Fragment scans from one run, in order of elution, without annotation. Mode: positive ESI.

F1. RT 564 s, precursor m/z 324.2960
Very strong, > 70 %: 193.1106 / 283.2063 | Strong, 30–70 %: 109.1005 / 117.0256 / 121.1032 / 125.0516 / 160.9990 / 167.0307 / 179.1810 / 226.2573 / 265.0929 / 266.1122 / 285.1002 | Medium, 10–30 %: 197.0463

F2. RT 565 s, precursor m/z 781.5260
Very strong, > 70 %: 781.5295 | Weak, ≤ 10 %: 133.0955 / 139.0658 / 184.0699 / 353.1735 / 437.2462 / 477.1543 / 594.2755 / 653.3834 / 676.3452 / 695.2277 / 700.2836 / 736.3051 / 767.7343

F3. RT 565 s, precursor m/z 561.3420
Very strong, > 70 %: 328.2500 / 544.2825 | Strong, 30–70 %: 245.1171 / 299.2089 / 330.3286 / 360.1950 / 375.0463 / 423.2509 / 439.2139 / 460.2550 / 503.2293 / 515.1139 / 532.2736 / 554.2836

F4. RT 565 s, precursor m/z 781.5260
Very strong, > 70 %: 781.5298 | Weak, ≤ 10 %: 81.0299 / 337.1497 / 557.2940 / 659.9529 / 661.3158 / 703.3716 / 704.2806 / 707.3052 / 728.4888 / 735.4988 / 749.6436 / 754.7885 / 758.4111

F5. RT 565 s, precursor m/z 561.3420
Very strong, > 70 %: 306.1370 | Strong, 30–70 %: 206.0904 / 267.0995 / 308.1640 / 368.1160 / 369.3056 / 402.8429 / 433.2634 / 444.7182 / 464.5659 / 477.1547 / 481.1212 / 495.0472 / 509.3040

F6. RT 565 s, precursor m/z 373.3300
Very strong, > 70 %: 291.2746 | Strong, 30–70 %: 147.1188 / 155.0926 / 156.0036 / 209.1952 / 210.2065 / 291.2901 / 313.1823 / 313.2042 / 333.1969 | Medium, 10–30 %: 112.1208 / 164.0619 / 221.1443 / 356.2224

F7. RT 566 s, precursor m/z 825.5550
Very strong, > 70 %: 825.5481 | Weak, ≤ 10 %: 226.1014 / 415.2224 / 441.2347 / 492.3496 / 587.2766 / 670.3549 / 698.0005 / 733.8774 / 735.4303 / 736.2275 / 742.2181 / 786.2914 / 786.3246

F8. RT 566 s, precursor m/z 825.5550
Very strong, > 70 %: 825.5573 | Weak, ≤ 10 %: 117.9571 / 227.1092 / 230.0811 / 389.6997 / 431.2056 / 581.3876 / 654.2811 / 671.3463 / 716.3754 / 723.6481 / 782.0629 / 786.2712 / 812.8816

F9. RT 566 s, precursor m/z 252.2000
Very strong, > 70 %: 238.1588 | Strong, 30–70 %: 95.0830 / 98.9872 / 105.0369 / 117.0123 / 122.0322 / 142.0844 / 151.0098 / 159.0098 / 180.0934 / 209.1187 / 219.1214 | Medium, 10–30 %: 139.0258 / 197.0942

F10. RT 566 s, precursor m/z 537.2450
Very strong, > 70 %: 537.2531 | Strong, 30–70 %: 357.1552 | Medium, 10–30 %: 201.0954 / 256.1896 / 314.2764 / 318.1506 / 345.1878 / 347.0392 / 414.1375 / 437.2939 / 439.1583 / 479.1939 / 520.4428 / 527.1673

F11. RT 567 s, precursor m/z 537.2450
Very strong, > 70 %: 361.1801 | Strong, 30–70 %: 295.2260 / 319.2425 / 345.2082 / 445.4902 / 494.3500 / 496.3134 | Medium, 10–30 %: 293.1896 / 323.1678 / 339.8062 / 357.1478 / 389.2338 / 497.3282 / 506.0718

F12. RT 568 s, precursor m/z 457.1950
Very strong, > 70 %: 335.1547 | Medium, 10–30 %: 376.1786 | Weak, ≤ 10 %: 336.1703 / 376.1935 / 394.1918 / 417.1565

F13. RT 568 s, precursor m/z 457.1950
Very strong, > 70 %: 335.1544 | Medium, 10–30 %: 376.1796

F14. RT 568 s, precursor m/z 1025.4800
Very strong, > 70 %: 1025.4666 | Medium, 10–30 %: 691.3176 | Weak, ≤ 10 %: 505.0918 / 535.1390 / 578.7748 / 582.2508 / 692.3127 / 693.3200 / 714.3223 / 727.3450 / 756.4368 / 875.4529 / 907.2109 / 1005.9222

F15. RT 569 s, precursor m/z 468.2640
Very strong, > 70 %: 328.6877 / 339.1996 / 434.3226 | Strong, 30–70 %: 138.0570 / 187.1473 / 222.1348 / 257.1209 / 264.1696 / 287.1397 / 291.1526 / 366.2380 / 398.2464 / 405.1554 / 440.3076

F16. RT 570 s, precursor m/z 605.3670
Very strong, > 70 %: 419.2272 / 451.2326 | Strong, 30–70 %: 137.1014 / 388.2177 / 406.1922 / 419.2045 / 433.2115 / 438.2382 / 450.2388 / 457.2581 / 483.2550 / 492.3185 / 523.0835 / 594.8011

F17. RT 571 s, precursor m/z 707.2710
Very strong, > 70 %: 373.1285 | Strong, 30–70 %: 373.1140 / 700.3410 | Medium, 10–30 %: 313.1201 / 352.2357 / 357.1451 / 357.1611 / 529.1740 / 601.4064 / 622.6583 / 625.4288 / 632.8615 / 648.3717 / 649.3109

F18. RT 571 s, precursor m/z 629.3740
Very strong, > 70 %: 373.7241 / 629.3734 | Strong, 30–70 %: 89.0625 / 265.1132 / 358.1588 / 367.1113 / 464.7655 / 473.9930 / 495.3271 / 535.7902 / 563.0831 / 575.2996 | Medium, 10–30 %: 387.2263 / 531.3734

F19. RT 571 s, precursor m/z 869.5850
Very strong, > 70 %: 869.5782 | Weak, ≤ 10 %: 112.1164 / 215.0877 / 249.1074 / 265.1074 / 357.1564 / 528.7327 / 551.1707 / 653.0494 / 727.9783 / 751.3719 / 828.1417 / 829.2868 / 852.4373

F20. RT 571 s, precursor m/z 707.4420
Very strong, > 70 %: 234.8066 | Strong, 30–70 %: 103.0777 / 126.9559 / 157.1052 / 277.1863 / 373.1290 / 421.1888 / 436.1125 / 436.2038 / 454.3617 / 560.1334 / 662.9998 / 694.0328 | Medium, 10–30 %: 71.0871

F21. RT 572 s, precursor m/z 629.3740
Very strong, > 70 %: 361.6666 / 476.2692 / 611.3480 | Strong, 30–70 %: 129.0879 / 221.1355 / 285.0813 / 344.1844 / 385.2296 / 423.1532 / 460.4889 / 560.3484 / 576.2905 / 580.1081 / 611.6517

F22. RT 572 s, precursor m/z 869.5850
Very strong, > 70 %: 869.5735 / 869.5979 | Medium, 10–30 %: 491.1463 / 696.3633 | Weak, ≤ 10 %: 87.0458 / 307.8398 / 473.1816 / 540.9029 / 587.0634 / 658.9703 / 696.3309 / 742.3182 / 821.4229 / 823.4557

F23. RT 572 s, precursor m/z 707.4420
Very strong, > 70 %: 373.1288 / 609.6697 | Strong, 30–70 %: 90.0639 / 137.0981 / 207.1068 / 377.9272 / 499.5937 / 552.2264 / 573.5696 / 690.2937 | Medium, 10–30 %: 122.9458 / 467.2398 / 579.6834 / 662.3110

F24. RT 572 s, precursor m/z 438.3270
Very strong, > 70 %: 357.1503 | Medium, 10–30 %: 132.1046 / 261.0399 | Weak, ≤ 10 %: 91.0576 / 131.0860 / 146.1003 / 323.1468 / 358.1628 / 395.2661 / 398.2585 / 402.2778 / 421.1824

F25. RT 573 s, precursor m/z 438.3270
Very strong, > 70 %: 357.1487 | Medium, 10–30 %: 132.1028 | Weak, ≤ 10 %: 111.0107 / 207.0740 / 231.1029 / 261.0464 / 275.1950 / 322.2605 / 358.1472 / 370.0692 / 397.2053 / 399.1740 / 421.3048

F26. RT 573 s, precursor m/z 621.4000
Very strong, > 70 %: 80.9571 / 87.0440 / 184.0677 / 538.0700 / 563.3577 | Strong, 30–70 %: 77.0397 / 135.0820 / 138.0742 / 347.2186 / 369.2477 / 399.2220 / 478.8820 / 484.3864 / 610.6548

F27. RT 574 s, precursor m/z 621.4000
Very strong, > 70 %: 96.9293 / 171.1169 / 457.2454 | Strong, 30–70 %: 323.1950 / 325.1328 / 443.3617 / 518.1586 / 539.5303 / 540.0610 / 565.2984 / 578.9855 / 581.1349 / 581.3228 / 601.3162

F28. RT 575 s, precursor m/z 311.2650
Very strong, > 70 %: 71.0899 / 77.0454 / 95.0833 / 203.1703 / 230.2012 / 294.1500 | Strong, 30–70 %: 79.0544 / 82.0727 / 97.0731 / 124.0732 / 165.0946 / 212.0633 / 229.0825 / 279.1247

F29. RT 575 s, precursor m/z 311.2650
Very strong, > 70 %: 67.0538 / 69.0718 / 109.1026 | Strong, 30–70 %: 80.0630 / 81.0756 / 83.0836 / 84.9582 / 95.0834 / 108.0917 / 111.0806 / 123.1194 / 147.1106 / 225.1600 / 294.2445

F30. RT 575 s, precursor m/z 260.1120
Very strong, > 70 %: 245.1186 | Medium, 10–30 %: 118.9310 / 200.1473 / 230.1577 / 231.1100 / 244.1145 | Weak, ≤ 10 %: 124.0347 / 165.0897 / 170.0831 / 178.9249 / 220.1113 / 231.0758 / 232.1719 / 241.0884

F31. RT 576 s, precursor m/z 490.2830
Very strong, > 70 %: 367.1073 | Strong, 30–70 %: 232.0632 | Medium, 10–30 %: 190.0930 / 211.0826 / 264.1836 / 367.1429 / 368.1054 / 371.1733 / 386.8663 / 402.3081 / 423.2353 / 427.1918 / 448.3147 / 490.2838

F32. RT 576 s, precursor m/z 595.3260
Very strong, > 70 %: 394.2189 / 507.3186 / 537.3361 | Strong, 30–70 %: 124.1310 / 133.0848 / 185.0779 / 257.1437 / 261.0842 / 275.1146 / 351.1873 / 361.1553 / 513.9552 / 515.3167 / 517.3911

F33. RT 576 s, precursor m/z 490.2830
Very strong, > 70 %: 162.1028 / 322.1479 / 325.1857 / 409.2078 | Strong, 30–70 %: 205.0527 / 224.2437 / 339.0622 / 345.1602 / 367.2047 / 369.1202 / 409.2265 / 413.1613 / 423.2376 / 434.2631

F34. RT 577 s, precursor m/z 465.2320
Very strong, > 70 %: 376.3182 | Medium, 10–30 %: 465.2369 | Weak, ≤ 10 %: 185.1169 / 247.1784 / 277.1353 / 295.1292 / 331.2086 / 334.2308 / 385.3048 / 396.1548 / 403.0187 / 407.3861 / 425.2698 / 445.2656

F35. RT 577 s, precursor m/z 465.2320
Very strong, > 70 %: 376.3228 | Medium, 10–30 %: 337.1306 / 365.1767 | Weak, ≤ 10 %: 167.1156 / 204.8926 / 305.1301 / 338.1561 / 343.1344 / 365.1585 / 367.3282 / 383.3430 / 425.1796 / 447.2667 / 465.2352

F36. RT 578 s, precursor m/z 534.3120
Very strong, > 70 %: 414.1519 / 462.7280 / 489.1973 | Strong, 30–70 %: 118.0869 / 155.1467 / 235.1860 / 259.1792 / 319.2016 / 347.2086 / 348.1905 / 379.2077 / 393.2288 / 455.3434 / 461.2988

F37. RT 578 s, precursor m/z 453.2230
Very strong, > 70 %: 371.1635 | Medium, 10–30 %: 138.0662 / 372.1647 | Weak, ≤ 10 %: 171.1196 / 196.0927 / 210.0830 / 210.0937 / 222.1694 / 223.0827 / 238.1266 / 351.1951 / 365.9307 / 372.2702 / 393.2086

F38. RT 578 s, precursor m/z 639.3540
Very strong, > 70 %: 282.9932 / 364.2389 | Strong, 30–70 %: 89.0641 / 175.1340 / 199.1267 / 371.0325 / 406.6629 / 436.8008 / 477.1826 / 499.3816 / 535.9717 / 539.7317 / 564.2589 / 566.1172

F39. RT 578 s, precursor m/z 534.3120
Very strong, > 70 %: 89.0672 / 199.1166 / 291.1994 / 347.1873 / 486.3329 | Strong, 30–70 %: 115.9675 / 333.2113 / 346.2428 / 351.2305 / 379.2101 / 391.2446 / 409.1996 / 495.1648 / 520.6005

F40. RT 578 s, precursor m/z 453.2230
Very strong, > 70 %: 371.1688 | Medium, 10–30 %: 371.1490 / 372.1643 | Weak, ≤ 10 %: 138.0615 / 151.0805 / 166.0994 / 189.1351 / 238.0725 / 238.1154 / 273.1252 / 339.1831 / 353.3426 / 395.2335 / 418.4252

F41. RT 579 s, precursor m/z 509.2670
Very strong, > 70 %: 341.2225 / 365.1711 | Strong, 30–70 %: 161.1003 / 199.1170 / 263.1548 / 327.0892 / 337.1787 / 339.0905 / 369.1971 / 397.2106 / 399.1852 | Medium, 10–30 %: 232.0608 / 323.2138 / 366.1419

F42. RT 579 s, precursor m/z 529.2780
Very strong, > 70 %: 365.1618 | Strong, 30–70 %: 115.0439 / 365.1420 | Medium, 10–30 %: 123.1207 / 181.0149 / 185.0948 / 263.0888 / 308.1429 / 322.1785 / 350.1841 / 401.2369 / 406.1677 / 415.1624 / 419.2202

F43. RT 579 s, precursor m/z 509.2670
Very strong, > 70 %: 365.1704 | Strong, 30–70 %: 309.1919 / 369.2047 | Medium, 10–30 %: 81.0734 / 260.9677 / 275.9301 / 305.1487 / 327.1693 / 337.1829 / 347.1702 / 350.2009 / 432.0060 / 453.1250 / 469.2709

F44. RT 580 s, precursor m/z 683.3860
Very strong, > 70 %: 209.1255 | Strong, 30–70 %: 133.0848 / 205.1541 / 295.0705 / 297.9805 / 301.1467 / 318.7739 / 371.1613 / 402.6929 / 443.2471 / 444.8728 / 518.1635 / 624.9205 / 625.3894

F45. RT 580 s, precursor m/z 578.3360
Very strong, > 70 %: 301.1352 | Strong, 30–70 %: 301.1540 | Medium, 10–30 %: 301.0709 / 301.0805 / 458.3656 / 492.2944 / 578.3315 | Weak, ≤ 10 %: 102.0678 / 122.0728 / 208.1184 / 226.1753 / 295.1436 / 453.1694 / 537.2971

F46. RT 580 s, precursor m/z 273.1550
Very strong, > 70 %: 255.1780 | Medium, 10–30 %: 225.1277 / 240.1519 | Weak, ≤ 10 %: 106.0878 / 110.1068 / 157.0985 / 160.0703 / 185.1029 / 191.0767 / 195.0172 / 197.1292 / 227.1808 / 230.1121 / 240.1378

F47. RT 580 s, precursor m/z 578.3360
Very strong, > 70 %: 301.1413 | Strong, 30–70 %: 277.2202 / 301.1317 | Medium, 10–30 %: 90.0686 / 258.9008 / 301.0801 / 301.1638 / 429.2018 / 452.1790 / 465.2351 / 468.3079 / 490.2727 / 533.0661 | Weak, ≤ 10 %: 89.0687

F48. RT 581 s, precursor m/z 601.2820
Very strong, > 70 %: 210.0866 | Strong, 30–70 %: 211.0939 / 313.1564 / 501.2449 | Medium, 10–30 %: 210.0981 / 223.1017 / 254.1703 / 284.2941 / 309.1294 / 311.1490 / 369.1613 / 505.3651 / 528.4105 / 531.1213

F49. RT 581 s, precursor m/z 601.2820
Very strong, > 70 %: 210.0879 | Strong, 30–70 %: 309.1320 | Medium, 10–30 %: 110.0334 / 143.0491 / 323.2685 / 371.1977 / 396.0227 / 466.2457 / 558.5767 | Weak, ≤ 10 %: 111.1168 / 211.0950 / 315.1498 / 480.1365 / 549.4012

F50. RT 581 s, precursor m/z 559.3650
Very strong, > 70 %: 133.0860 | Strong, 30–70 %: 233.1908 / 277.2133 / 277.2258 | Medium, 10–30 %: 89.0628 / 134.0926 / 147.0805 / 165.0894 / 177.1175 / 234.1965 | Weak, ≤ 10 %: 121.0625 / 147.0878 / 209.1171 / 261.2564

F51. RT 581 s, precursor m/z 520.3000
Very strong, > 70 %: 342.7022 | Strong, 30–70 %: 198.0658 / 206.0439 / 209.0976 / 267.1238 / 283.0916 / 330.9692 / 334.9420 / 413.0356 / 418.0149 / 433.6753 / 438.1496 / 465.2508 / 485.3392

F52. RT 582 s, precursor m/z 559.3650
Very strong, > 70 %: 277.2229 | Strong, 30–70 %: 121.0674 / 133.0896 / 147.0786 / 177.1190 / 233.1872 | Medium, 10–30 %: 89.0571 / 89.0626 / 165.1045 / 177.1122 / 233.2011 / 277.2089 / 277.2412 / 278.2241

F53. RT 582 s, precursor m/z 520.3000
Very strong, > 70 %: 261.0640 / 272.1870 / 371.2324 / 390.4770 / 479.2604 / 485.3005 / 502.3152 / 510.1711 | Strong, 30–70 %: 161.0168 / 222.1061 / 320.1554 / 409.7599 / 433.3210 / 434.4740

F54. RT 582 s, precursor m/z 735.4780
Very strong, > 70 %: 560.2742 | Strong, 30–70 %: 175.1022 / 187.1066 / 280.2630 / 303.0976 / 310.2455 / 375.2069 / 510.2243 / 531.2177 / 567.3119 / 601.2897 / 602.0283 / 612.8658 / 729.7256

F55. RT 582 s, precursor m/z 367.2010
Very strong, > 70 %: 191.0883 | Strong, 30–70 %: 255.1059 / 311.1800 | Medium, 10–30 %: 135.0260 / 195.0876 / 196.0957 / 199.0529 / 238.1060 / 256.0977 / 256.1223 / 311.1631 / 312.1604 / 327.1474 / 327.2477

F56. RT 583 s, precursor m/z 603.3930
Very strong, > 70 %: 277.2192 | Strong, 30–70 %: 133.0840 | Medium, 10–30 %: 89.0619 / 121.0641 / 133.0914 / 165.0914 / 165.1006 / 167.1094 / 177.1225 / 233.1901 / 234.1975 / 303.2286 / 371.1627 | Weak, ≤ 10 %: 491.2882

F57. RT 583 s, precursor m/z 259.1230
Very strong, > 70 %: 245.1264 | Strong, 30–70 %: 68.9959 / 129.0163 | Medium, 10–30 %: 111.0043 / 129.0214 / 129.0409 / 244.1134 / 245.1176 | Weak, ≤ 10 %: 107.0612 / 111.0101 / 175.0773 / 177.0102 / 201.0629 / 230.1240

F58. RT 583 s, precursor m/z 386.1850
Very strong, > 70 %: 330.1624 | Strong, 30–70 %: 240.1398 / 305.2972 / 330.1462 | Medium, 10–30 %: 213.9554 / 220.9820 / 223.2141 / 231.1292 / 262.0763 / 277.1108 / 284.1396 / 299.0701 / 331.1620 / 332.8492

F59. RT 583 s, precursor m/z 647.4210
Very strong, > 70 %: 133.0839 / 277.2179 | Strong, 30–70 %: 89.0610 | Medium, 10–30 %: 131.0732 / 133.0943 / 149.0954 / 165.0936 / 175.0972 / 177.1080 / 209.1172 / 233.1872 / 278.2198 / 278.2321 / 321.2452

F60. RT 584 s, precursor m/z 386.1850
Very strong, > 70 %: 305.8918 / 365.7133 | Strong, 30–70 %: 152.0293 / 156.9864 / 157.1035 / 183.0004 / 195.0594 / 199.1493 / 223.2228 / 261.0255 / 269.3020 / 280.0621 / 305.2937 / 345.2327

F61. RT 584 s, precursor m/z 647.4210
Very strong, > 70 %: 133.0870 | Strong, 30–70 %: 177.1160 / 233.1916 / 277.2162 | Medium, 10–30 %: 89.0640 / 131.0733 / 209.1168 / 211.1310 / 247.2151 / 278.2226 / 524.1567 | Weak, ≤ 10 %: 132.0757 / 147.0879 / 178.1212

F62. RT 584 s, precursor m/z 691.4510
Very strong, > 70 %: 133.0876 | Strong, 30–70 %: 277.2185 | Medium, 10–30 %: 89.0557 / 89.0629 / 121.0631 / 131.0694 / 165.0874 / 177.1122 / 177.1219 / 191.1124 / 221.1447 / 233.1977 / 278.2169 | Weak, ≤ 10 %: 303.2348

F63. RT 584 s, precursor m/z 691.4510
Very strong, > 70 %: 133.0864 | Strong, 30–70 %: 277.2158 | Medium, 10–30 %: 87.0478 / 89.0590 / 131.0705 / 147.0900 / 177.1156 / 233.1922 / 235.1370 / 255.1682 | Weak, ≤ 10 %: 87.0414 / 165.0946 / 165.1035 / 221.1393

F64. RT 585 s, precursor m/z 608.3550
Very strong, > 70 %: 184.0804 / 453.1272 / 526.9641 / 583.3660 / 604.2587 | Strong, 30–70 %: 167.1145 / 250.0545 / 274.2048 / 414.1105 / 463.2962 / 481.2151 / 511.2141 / 569.2758 / 590.4214

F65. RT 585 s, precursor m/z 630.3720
Very strong, > 70 %: 612.4706 | Strong, 30–70 %: 387.2564 / 443.2127 / 628.5972 | Medium, 10–30 %: 102.0678 / 106.0726 / 154.1113 / 175.1296 / 333.2269 / 344.0327 / 353.2229 / 422.1786 / 428.3452 / 513.0837

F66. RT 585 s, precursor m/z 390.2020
Very strong, > 70 %: 100.1177 / 172.0834 / 267.1620 / 309.1436 | Strong, 30–70 %: 77.0211 / 156.1397 / 173.0677 / 179.0887 / 195.0753 / 260.0208 / 263.1026 / 293.1395 / 331.1718 / 350.2960

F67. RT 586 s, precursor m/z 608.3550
Very strong, > 70 %: 167.1189 / 310.2853 / 550.2920 / 554.7206 / 555.5762 | Strong, 30–70 %: 248.1621 / 262.1424 / 400.1149 / 400.1952 / 412.2373 / 462.3431 / 484.6901 / 517.2807 / 549.4423

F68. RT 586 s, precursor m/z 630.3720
Very strong, > 70 %: 225.1566 / 377.1963 / 556.3625 / 570.2150 / 623.2376 | Strong, 30–70 %: 98.9193 / 140.0692 / 313.9778 / 321.2340 / 348.0541 / 371.1754 / 397.2428 / 510.2750 / 569.8871

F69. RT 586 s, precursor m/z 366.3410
Very strong, > 70 %: 284.2889 / 284.3032 | Medium, 10–30 %: 266.2862 / 285.2954 / 285.3077 | Weak, ≤ 10 %: 65.0420 / 131.0902 / 154.0243 / 160.0887 / 227.1021 / 285.1186 / 308.2276 / 325.2026 / 326.2324

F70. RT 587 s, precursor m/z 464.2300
Very strong, > 70 %: 89.0610 / 233.0738 | Strong, 30–70 %: 101.0612 / 131.0893 / 175.1010 / 177.1214 / 180.1117 / 184.1713 / 203.1259 / 205.9540 / 221.0576 / 362.2460 / 401.0899 / 424.2639

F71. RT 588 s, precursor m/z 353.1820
Very strong, > 70 %: 167.1318 | Strong, 30–70 %: 126.0594 / 133.0752 / 154.0245 / 165.8964 / 179.1133 / 182.0069 / 188.1006 / 213.0928 / 231.9238 / 275.2189 / 294.2016 / 308.1352 / 313.2106

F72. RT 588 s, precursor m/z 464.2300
Very strong, > 70 %: 121.0617 / 133.0988 / 285.1414 / 292.1486 | Strong, 30–70 %: 91.0618 / 133.0894 / 233.0698 / 256.9541 / 259.2351 / 277.2215 / 292.1663 / 316.1210 / 319.2140 / 351.1097

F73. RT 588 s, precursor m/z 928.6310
Very strong, > 70 %: 928.6270 | Weak, ≤ 10 %: 133.0879 / 167.1120 / 175.0976 / 177.1099 / 279.1717 / 441.2960 / 473.2898 / 529.3243 / 868.6026 / 869.3132 / 905.1653 / 911.4984 / 911.6015

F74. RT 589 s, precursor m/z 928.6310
Very strong, > 70 %: 928.6448 | Strong, 30–70 %: 695.9069 / 911.5862 | Medium, 10–30 %: 133.0926 / 175.0994 / 293.2032 / 322.2578 / 874.6360 / 912.5809 / 913.3367 | Weak, ≤ 10 %: 515.2618 / 837.2988 / 883.0903 / 887.0944

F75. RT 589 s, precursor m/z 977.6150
Very strong, > 70 %: 977.6088 | Medium, 10–30 %: 706.4666 | Weak, ≤ 10 %: 137.0469 / 209.1014 / 500.6709 / 522.3005 / 625.7986 / 645.3918 / 727.8924 / 786.5018 / 893.9026 / 903.3419 / 904.9818 / 962.0220

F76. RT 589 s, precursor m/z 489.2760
Very strong, > 70 %: 365.1512 / 366.1562 | Strong, 30–70 %: 367.1589 | Medium, 10–30 %: 89.0620 / 143.0295 / 146.1030 / 234.1659 / 261.0445 / 263.0668 / 280.1370 / 306.1463 / 366.1729 / 416.1670 / 451.2324

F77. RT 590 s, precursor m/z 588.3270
Very strong, > 70 %: 371.1650 / 529.2979 | Strong, 30–70 %: 178.0681 / 235.1139 / 384.0426 / 390.9163 / 394.2845 / 407.1685 / 459.9079 / 506.1974 / 552.3499 / 555.8475 / 561.3730 / 570.3254

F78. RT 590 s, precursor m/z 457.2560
Very strong, > 70 %: 412.0937 | Strong, 30–70 %: 79.0557 / 215.0890 / 275.1263 / 339.1782 / 440.3835 / 441.1635 | Medium, 10–30 %: 121.1067 / 139.0759 / 196.1435 / 231.0776 / 300.1356 / 325.7422 / 421.2518

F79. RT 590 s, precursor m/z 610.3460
Very strong, > 70 %: 469.3487 / 469.3653 | Medium, 10–30 %: 157.0840 / 470.3458 / 470.3638 | Weak, ≤ 10 %: 83.0901 / 111.0868 / 245.1342 / 266.1045 / 331.3610 / 351.1391 / 365.2236 / 531.3386 / 566.2147

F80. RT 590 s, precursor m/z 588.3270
Very strong, > 70 %: 167.1100 / 169.0846 / 221.1440 / 235.1095 / 321.1325 / 380.1966 / 468.0974 / 507.2340 / 554.4254 / 578.2155 | Strong, 30–70 %: 249.1618 / 390.2142 / 453.1057 / 491.3539

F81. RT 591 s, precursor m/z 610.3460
Very strong, > 70 %: 469.3587 | Medium, 10–30 %: 470.3423 / 470.3589 | Weak, ≤ 10 %: 157.0832 / 157.0906 / 157.0985 / 213.1133 / 262.1057 / 313.2709 / 407.3642 / 455.3101 / 569.0394 / 569.2847 / 585.3534

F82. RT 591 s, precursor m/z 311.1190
Very strong, > 70 %: 294.1480 | Strong, 30–70 %: 279.1157 | Medium, 10–30 %: 193.0912 / 195.0399 / 211.1221 / 238.0814 / 251.0953 / 294.1357 | Weak, ≤ 10 %: 95.0803 / 98.0993 / 136.1197 / 198.0499 / 208.1381 / 210.0989

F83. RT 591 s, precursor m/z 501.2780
Very strong, > 70 %: 250.0464 / 275.1203 / 314.7053 / 344.2298 | Strong, 30–70 %: 281.1398 / 315.1637 / 337.1234 / 385.1117 / 406.2824 / 415.6695 / 420.1617 / 422.8224 / 451.2109 / 456.2526

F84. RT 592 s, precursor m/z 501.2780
Very strong, > 70 %: 319.1583 / 420.0629 | Strong, 30–70 %: 111.1155 / 167.1203 / 213.1525 / 275.1154 / 279.2367 / 294.1993 / 319.1401 / 320.1451 / 420.1883 / 443.2074 / 443.2950 / 461.2821

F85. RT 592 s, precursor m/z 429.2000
Very strong, > 70 %: 210.0802 / 311.2953 | Strong, 30–70 %: 110.0340 / 196.1248 / 210.0924 / 242.0187 / 272.7156 / 279.2086 / 287.2073 / 288.1538 / 301.1548 / 347.9786 / 348.2125 / 389.1474

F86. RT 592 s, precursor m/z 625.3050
Very strong, > 70 %: 507.2910 | Strong, 30–70 %: 210.0874 / 237.1120 / 450.7203 / 509.2651 / 595.2058 | Medium, 10–30 %: 102.1011 / 238.1133 / 293.0153 / 411.1889 / 411.2051 / 469.2722 / 541.0251 / 585.3322

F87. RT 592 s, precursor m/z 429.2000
Very strong, > 70 %: 210.0973 / 210.1424 / 311.2964 / 389.1297 | Strong, 30–70 %: 229.0807 / 269.1395 / 294.1065 / 301.1516 / 303.0821 / 319.1951 / 343.2455 / 368.3477 / 371.1747 / 389.1991

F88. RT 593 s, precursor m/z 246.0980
Very strong, > 70 %: 124.0852 / 124.0927 | Medium, 10–30 %: 79.0561 / 101.0350 / 128.0611 / 148.0809 / 167.0738 / 168.0833 / 203.0804 / 218.1051 | Weak, ≤ 10 %: 83.0604 / 127.0540 / 217.1111 / 231.0982

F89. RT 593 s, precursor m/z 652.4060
Very strong, > 70 %: 184.0717 | Strong, 30–70 %: 184.0809 | Medium, 10–30 %: 652.4150 | Weak, ≤ 10 %: 86.1047 / 185.0701 / 185.0882 / 221.1839 / 293.9108 / 415.1966 / 458.2183 / 459.2359 / 538.1913 / 539.0964 / 630.8237

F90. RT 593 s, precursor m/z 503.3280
Very strong, > 70 %: 503.3303 | Strong, 30–70 %: 422.1444 | Medium, 10–30 %: 102.9737 / 145.0469 / 176.9955 / 182.0794 / 211.0821 / 310.0299 / 345.2213 / 381.1184 / 397.1102 / 397.7369 / 417.2721 / 423.1129

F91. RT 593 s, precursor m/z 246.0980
Very strong, > 70 %: 124.0885 | Medium, 10–30 %: 119.0908 / 141.0666 / 152.0542 / 168.0807 / 231.1134 | Weak, ≤ 10 %: 93.0764 / 126.0521 / 128.0645 / 135.1184 / 168.0903 / 205.1599 / 216.0884 / 232.1213

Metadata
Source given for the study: cover crops
Preparation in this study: Root exudates analyzed by UPLC coupled to Xevo G2-XS Q-TOF mass spectrometer in fast DDA mode.
Material: root exudate
Dataset: CoverCrop RootExudates LCMS/MS DDA
